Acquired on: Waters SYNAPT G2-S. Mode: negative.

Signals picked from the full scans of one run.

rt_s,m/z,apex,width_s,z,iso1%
706,942.595,1.3e3,32,1,67
706,691.504,1.2e3,11,1,40
706,794.557,9.3e2,9,-,-
706,539.298,4.7e2,16,-,-
706,961.609,4.5e2,18,-,-
706,823.550,4.3e2,8,-,-
706,867.520,3.7e2,19,-,-
706,704.595,3.7e2,14,-,-
707,795.554,7.7e2,7,-,-
707,803.563,6.4e2,10,-,-
707,788.516,5.3e2,16,-,-
707,479.296,5.2e2,34,-,-
707,784.509,4.6e2,7,-,-
707,807.536,4.5e2,11,-,-
707,730.565,4.0e2,10,-,-
707,802.574,3.8e2,8,-,-
708,818.500,7.9e2,11,-,-
708,723.509,7.2e2,10,-,-
708,634.446,5.1e2,32,-,-
708,772.587,4.0e2,14,-,-
708,830.597,3.6e2,11,-,-
708,591.443,3.5e2,8,-,-
708,828.575,3.0e2,10,-,-
708,267.145,2.9e2,11,-,-
709,552.463,1.1e3,13,-,-
709,379.358,7.4e2,8,-,-
709,750.522,6.4e2,4,-,-
709,838.426,6.0e2,6,-,-
709,844.680,5.7e2,44,-,-
709,780.532,5.6e2,7,-,-
709,728.524,4.1e2,19,-,-
709,168.990,4.0e2,31,-,-
709,800.549,3.9e2,6,-,-
709,754.507,3.9e2,13,-,-
709,559.474,3.2e2,8,-,-
709,695.480,3.2e2,7,-,-
709,515.319,3.2e2,11,-,-
709,890.684,2.9e2,24,-,-
709,715.579,2.8e2,13,-,-
710,652.387,1.4e3,11,1,52
